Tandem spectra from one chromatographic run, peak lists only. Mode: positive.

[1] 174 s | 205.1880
strong (>30%): 178.119
medium (5-30%): 131.080 153.049 164.967 179.123 183.017 184.957 196.133
weak (<5%): 92.095 119.080 134.100 134.979 135.945 137.005 137.957 146.109 162.967 174.056 174.186 180.985 183.935 201.132

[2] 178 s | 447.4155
strong (>30%): 97.105 135.000 160.954 161.060 179.035 187.071 205.134 208.967 221.104 223.123 230.972 255.139 282.291 283.154 292.930 293.176 314.930 317.020 323.088 327.039 330.376 361.867 361.908 364.886 365.118 368.990 371.008 386.250 400.222 402.147 419.267 424.712 427.246 427.990 429.169 445.210

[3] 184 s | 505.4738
strong (>30%): 71.065 131.090 153.130 177.996 181.121 186.957 198.236 201.093 207.062 217.084 229.050 231.133 235.110 235.919 251.167 277.130 278.899 281.119 288.926 292.819 307.144 327.076 339.088 341.930 353.059 363.258 369.213 379.186 393.855 411.078 413.268 437.253 446.934 460.236 472.227 503.272

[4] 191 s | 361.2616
strong (>30%): 159.100 169.082 170.997 186.963 211.101 239.118 245.152 262.932 275.834 282.995 292.948 313.133 315.146 332.181 359.130 359.195 359.224

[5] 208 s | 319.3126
strong (>30%): 128.063 130.096 131.101 147.015 162.186 162.971 164.968 173.132 179.961 197.092 214.127 228.758 228.978 236.980 240.989 246.081 248.026 257.012 259.080 261.079 270.120 272.233 275.985 289.241 291.112 295.002 295.043 295.070 299.230 301.866 303.209 316.819 317.106 317.170 317.206 317.234

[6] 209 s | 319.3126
strong (>30%): 162.971 163.110 165.052 209.145 213.162 231.000 240.979 275.200 277.226 300.292 316.691 317.206
medium (5-30%): 163.973 164.978 173.095 177.119 194.881 195.066 198.197 245.078 259.035 261.176 264.240 268.879 277.048 279.101 293.006 298.935 305.128 317.121 317.168

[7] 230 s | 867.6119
strong (>30%): 453.167 454.175
medium (5-30%): 226.950 437.188 438.199 455.171 456.171
weak (<5%): 204.049 233.076 269.963 271.794 293.967 314.998 434.251 437.220 439.209 453.247 454.419 457.175 492.344 578.463 692.574 757.045 824.293

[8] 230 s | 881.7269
strong (>30%): 437.194 438.194 467.277
medium (5-30%): 186.104 226.953 265.043 304.927 389.076 423.181 437.908 439.207 440.201 468.273 469.293 477.230 527.206 558.213 620.738 669.767 745.113 755.797 767.830 789.931 807.837 838.003

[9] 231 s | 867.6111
strong (>30%): 453.166 454.168
medium (5-30%): 437.189 455.168 456.170
weak (<5%): 176.960 219.185 226.947 260.253 325.035 336.911 368.896 431.848 435.034 438.227 445.089 449.259 451.945 453.269 456.822 456.895 475.792 476.903 479.052 480.207 578.754 581.193 615.997 646.980 688.870 699.828 720.850 735.405 775.090 806.756 823.434

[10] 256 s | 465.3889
strong (>30%): 122.012 133.097 141.956 151.123 243.848 265.130 269.113 269.188 271.134 292.924 310.150 310.949 325.196 330.984 340.151 387.358 394.890 416.855 425.172 427.806 447.255 448.251 449.263 463.164 463.236

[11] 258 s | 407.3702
strong (>30%): 119.084 123.114 137.094 145.063 145.098 198.065 199.074 201.089 213.090 214.093 215.101 226.093 228.109 239.105 251.114 252.117 264.120 265.123 266.127 269.119 271.135 278.126 283.163 292.139 297.146 298.144 305.152 321.188 325.195 337.166 347.197 349.216 350.213 351.195 363.229 389.247

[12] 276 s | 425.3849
strong (>30%): 175.071 257.117 261.112 275.127 407.257 408.264
medium (5-30%): 96.092 109.099 123.115 149.131 163.118 167.139 174.102 187.109 189.121 202.093 203.110 226.097 228.116 229.118 257.156 258.117 259.139 268.118 269.120 271.134 283.133 289.140 296.138 297.147 299.114 311.162 312.176 317.175 318.184 344.191

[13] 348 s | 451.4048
strong (>30%): 107.085 225.141 402.867 432.263 436.314 449.272
medium (5-30%): 147.080 149.127 189.118 227.101 257.185 275.160 288.836 296.916 298.186 300.938 331.206 343.013 365.135 373.159 382.060 391.245 393.276 399.006 415.675 424.919 435.268 449.011

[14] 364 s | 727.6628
strong (>30%): 135.001 220.934 269.143 278.892 294.019 298.179 301.203 310.234 317.159 329.087 351.205 361.145 399.014 403.254 421.235 441.299 445.241 507.282 513.282 537.762 555.528 572.963 657.756 694.975 723.498

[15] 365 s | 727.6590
strong (>30%): 226.948 273.141 283.223 299.107 301.213 317.213 319.908 328.225 331.014 336.113 389.120 425.904 434.276 441.320 449.281 451.156 466.241 484.737 498.888 509.216 509.274 515.106 515.178 523.276 524.993 590.843 635.886 655.789 660.203 662.230 666.168 679.930 685.184 702.117 725.320 725.379

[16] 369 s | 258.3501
strong (>30%): 133.086 147.112 158.110 181.100 183.073 184.860 190.061 195.007 198.141 201.113 203.104 219.024 236.984 237.113 239.115 247.034 254.017 256.299
medium (5-30%): 133.102 150.141 219.935 240.285 256.107

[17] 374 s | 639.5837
strong (>30%): 158.970 265.990 301.131 303.141 317.245 327.974 359.227 360.175 360.232 361.240 363.054 371.156 373.152 391.193 417.194 422.065 467.837 503.177 503.856 513.270 553.292 558.901 562.369 567.126 568.586 598.656 619.555 636.459

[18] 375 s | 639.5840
strong (>30%): 112.046 158.962 163.154 171.057 173.075 226.948 230.106 246.138 248.946 259.116 269.310 271.178 286.086 286.965 304.969 343.224 360.216 361.220 362.842 375.195 389.277 424.902 464.868 479.860 506.911 512.846 513.268 524.802 535.849 553.279 577.120 579.853 586.301 609.355 612.872 628.732

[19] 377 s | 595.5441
strong (>30%): 158.962 171.060 173.085 184.106 200.104 245.155 247.113 258.287 262.912 315.174 317.113 317.140 319.133 327.105 327.876 331.178 355.072 362.929 366.447 371.224 394.859 417.108 425.189 460.879 469.245 487.171 509.263 511.277 523.781 525.312 533.967 553.307 553.462 556.302 565.657 575.433

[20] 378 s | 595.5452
strong (>30%): 120.984 128.955 146.105 155.063 171.063 183.114 198.108 200.110 229.130 230.109 252.036 288.116 295.153 310.986 311.056 311.172 317.120 318.206 319.133 319.222 320.988 321.234 352.061 375.145 378.963 380.692 462.922 467.295 494.228 510.288 510.938 513.356 529.375 541.044 572.827 592.443

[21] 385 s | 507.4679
strong (>30%): 127.037 142.064 149.129 158.080 171.058 172.066 184.115 206.090 207.106 216.133 243.117 249.050 259.117 261.125 279.096 281.151 288.914 313.303 323.850 340.190 357.202 368.993 382.216 421.219 423.174 441.890 444.303 447.833 449.721 465.246 467.265 476.784 504.256 505.198 505.255 505.309

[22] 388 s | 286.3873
strong (>30%): 113.967 146.117 155.098 159.048 163.157 167.125 168.143 203.883 209.129 219.007 234.166 239.180 243.130 244.985 265.893 272.084 282.340 284.296 284.332

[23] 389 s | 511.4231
strong (>30%): 170.933 172.981 175.018 188.020 202.060 226.948 228.191 235.047 243.116 254.931 277.076 299.122 314.801 315.833 319.176 325.155 343.226 364.208 387.207 416.147 426.964 428.952 433.257 434.289 445.797 448.249 459.009 469.185 481.239 483.230 507.270 508.289 508.333 508.810 509.232 509.270

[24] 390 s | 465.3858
strong (>30%): 463.302
medium (5-30%): 108.084 124.045 135.112 188.062 189.094 215.084 243.119 243.181 247.132 253.193 261.096 271.202 288.921 302.895 323.206 337.162 350.178 379.195 396.190 404.126 419.213 419.266 441.835 447.247 458.272 462.229 463.247 463.368 463.776

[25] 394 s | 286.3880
strong (>30%): 127.071 134.946 150.142 160.134 195.043 209.092 222.968 225.178 237.129 247.023 248.109 251.143 264.031 268.910 269.256 284.336
medium (5-30%): 123.116 169.195 197.113 225.040 228.995 234.157 266.078 284.196 284.293

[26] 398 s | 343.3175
strong (>30%): 105.030 134.103 173.133 211.088 213.919 301.125 327.211 341.189 341.217 341.266 341.303

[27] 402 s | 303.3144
strong (>30%): 105.068 119.082 129.066 131.083 147.117 159.117 161.129 169.099 171.113 173.132 215.178 239.178 257.189
medium (5-30%): 93.986 106.076 107.084 117.069 128.060 133.097 139.110 141.066 147.076 156.093 158.108 163.111 175.143 197.140 209.006 211.123 215.023 229.160 230.161 233.014 237.166 267.183 301.207

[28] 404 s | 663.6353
strong (>30%): 341.208 343.224
medium (5-30%): 185.210 270.223 321.146 344.227 359.225 385.890 431.471
weak (<5%): 135.001 149.086 196.086 226.948 283.200 342.208 345.236 347.095 353.216 392.051 463.262 483.277 483.858 511.294 578.122 596.872 597.373 629.897 642.347 661.425

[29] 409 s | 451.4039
strong (>30%): 231.141 351.193 431.254 433.265 434.277 449.263
medium (5-30%): 117.070 139.110 144.077 189.092 217.114 226.948 232.140 245.957 246.170 253.114 269.148 291.222 301.211 323.220 325.173 327.153 350.186 391.247 392.910 393.285 394.339 402.856 404.849 409.207 411.137 413.265 414.736 432.264 435.271 448.255

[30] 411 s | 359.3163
strong (>30%): 313.175
medium (5-30%): 105.028 135.045 137.057 138.070 160.842 167.084 169.104 183.120 186.920 191.107 192.116 195.098 209.121 227.143 231.133 232.139 235.132 246.118 249.141 250.154 259.165 261.155 276.129 283.171 287.157 288.924 302.177 312.166 313.224 314.181 330.205 341.206 343.213 357.199 357.267

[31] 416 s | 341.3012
strong (>30%): 119.085 135.006 160.116 161.132 178.117 183.109 201.077 227.081 229.106 231.131 233.163 235.297 251.206 252.915 258.947 271.880 272.958 283.213 297.888 299.164 299.859 301.128 325.073 339.198

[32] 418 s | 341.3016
strong (>30%): 149.132 160.134 172.119 197.093 219.198 252.058 283.204 284.207 323.174 331.037

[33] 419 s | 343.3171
strong (>30%): 283.202 341.206
medium (5-30%): 111.115 119.090 121.100 145.063 153.091 159.113 173.131 183.117 197.085 199.171 206.894 238.181 243.139 259.906 259.950 261.908 267.197 272.905 272.971 275.118 284.210 286.313 301.149 302.096 325.188 327.207 341.686

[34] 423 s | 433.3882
strong (>30%): 191.106 226.953 227.948 239.107 291.131 346.251 364.950 374.974 430.389 431.254
medium (5-30%): 238.099 268.046 273.165 284.206 301.999 311.298 312.298 348.119 349.773 353.879 363.090 389.282 392.213 395.233 413.247 416.245 431.320 431.392 431.769

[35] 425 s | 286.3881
strong (>30%): 284.333
medium (5-30%): 100.047 113.055 119.085 133.100 135.080 140.914 146.129 183.090 188.089 189.053 213.163 217.992 220.930 225.192 232.106 240.033 241.126 243.126 244.226 262.107 268.156 268.297 269.306 274.811 284.294

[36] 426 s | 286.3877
strong (>30%): 187.164 217.120 220.936 226.071 234.126 255.214 270.098 280.092 284.299 284.330
medium (5-30%): 111.113 145.099 159.113 174.899 178.164 183.163 206.999 221.046 227.059 227.107 243.128 247.946 264.127 268.298 269.235 271.217

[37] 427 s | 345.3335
strong (>30%): 283.208 286.306 343.224
medium (5-30%): 142.126 159.997 195.139 240.977 291.083 303.155 304.935 306.086 307.180 325.105 343.173 343.298

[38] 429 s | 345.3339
strong (>30%): 286.313 305.140 327.200 343.225
medium (5-30%): 109.096 123.119 127.109 133.087 149.134 153.045 163.078 196.814 241.209 278.890 279.193 280.898 283.198 284.209 302.134 307.093 307.247 341.213 343.357

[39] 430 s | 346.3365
strong (>30%): 202.875 234.894 260.859 273.220 286.225 286.308 297.167 327.204 327.232 344.234

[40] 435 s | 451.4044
strong (>30%): 448.256 449.266
medium (5-30%): 119.085 121.098 137.055 161.131 185.088 188.081 195.081 213.093 217.120 227.102 231.198 239.106 251.156 253.143 257.149 269.148 270.156 285.233 299.232 301.218 318.203 324.958 350.242 369.247 371.164 385.143 387.913 388.271 391.239 407.177 421.261 434.274 449.367 449.768

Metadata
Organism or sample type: Cyanobacteria
Acquired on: maXis
Preparation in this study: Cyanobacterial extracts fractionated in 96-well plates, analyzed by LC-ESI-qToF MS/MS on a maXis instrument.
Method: LC-ESI-qToF MS/MS, maXis
Study: Cyanobacteria
